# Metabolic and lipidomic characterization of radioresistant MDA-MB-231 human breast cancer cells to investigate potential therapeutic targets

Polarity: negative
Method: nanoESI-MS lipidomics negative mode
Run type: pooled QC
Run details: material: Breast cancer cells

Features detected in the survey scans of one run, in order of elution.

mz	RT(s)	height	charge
594.7	37	2.2e2	-
609.3	37	2.2e2	-
533.9	37	2.2e2	-
732.6	37	2.2e2	-
814.7	37	2.1e2	-
731.2	37	2.0e2	-
634.7	37	2.0e2	-
1088.4	37	2.0e2	-
580.8	37	2.0e2	-
867.1	37	2.0e2	-
620.3	37	2.0e2	-
581.2	37	1.9e2	-
805.7	37	1.9e2	-
830.0	37	1.9e2	-
801.9	37	1.8e2	-
792.4	37	1.8e2	1
612.2	37	1.7e2	-
506.7	37	1.6e2	-
708.2	37	1.5e2	-
763.1	37	1.5e2	1
738.3	37	1.5e2	-
1070.3	37	1.4e2	1
842.5	37	1.4e2	-
551.7	37	1.4e2	-
1085.9	37	1.3e2	-
778.5	37	1.3e2	-
1061.8	37	1.3e2	-
819.8	37	1.3e2	-
1017.4	37	1.2e2	-
839.4	37	1.2e2	-
902.6	37	1.2e2	-
574.7	37	1.2e2	-
837.9	37	1.2e2	-
644.2	37	1.2e2	-
1008.4	37	1.1e2	-
834.0	37	1.1e2	-
764.9	37	1.1e2	-
753.2	37	1.1e2	-
1075.4	37	1.1e2	-
866.8	37	1.0e2	-
1061.1	37	1.0e2	-
797.4	37	1.0e2	-
784.4	37	4.3e2	-
610.2	37	4.1e2	-
534.8	37	3.9e2	-
607.9	37	2.9e2	-
784.0	37	2.8e2	-
560.0	37	2.8e2	-
566.9	37	2.7e2	-
538.5	37	2.6e2	-
551.2	37	2.3e2	-
578.4	37	2.1e2	-
533.5	37	2.1e2	-
615.7	37	2.1e2	-
850.6	37	1.9e2	-
812.9	37	1.8e2	-
835.9	37	1.5e2	-
804.3	37	1.4e2	-
843.9	37	1.3e2	-
796.8	37	1.3e2	-
799.5	37	1.2e2	-
889.7	37	1.1e2	-
1058.9	37	1.1e2	-
858.5	37	1.0e2	-
638.8	37	9.6e1	-
645.9	37	9.5e1	-
640.1	37	9.3e1	-
751.4	37	9.3e1	-
1030.2	37	7.8e1	-
846.4	37	9.7e1	-
845.9	37	8.4e1	-
1090.9	37	8.1e1	-
537.0	38	3.2e2	-
805.2	38	2.8e2	-
1013.6	38	1.9e2	-
509.5	38	1.6e2	-
657.1	38	1.3e2	-
613.7	38	1.3e2	-
736.7	38	1.1e2	-
638.9	38	8.6e1	-
876.2	38	6.4e1	-
622.3	38	6.2e1	-
788.7	38	2.5e2	-
585.7	38	1.7e2	-
616.3	38	1.4e2	-
590.9	38	1.2e2	-
660.9	38	8.0e1	1
1061.6	38	8.0e1	-
793.2	38	7.1e1	-
763.5	38	4.8e1	-
1004.9	38	4.8e1	1
889.8	38	4.6e1	-
584.2	38	1.7e2	-
1056.1	38	1.3e2	-
843.6	38	3.4e-03	-
759.8	38	4.3e2	-
610.5	38	2.3e2	-
583.9	38	2.2e2	-
566.6	38	2.1e2	-
885.6	38	2.0e2	-
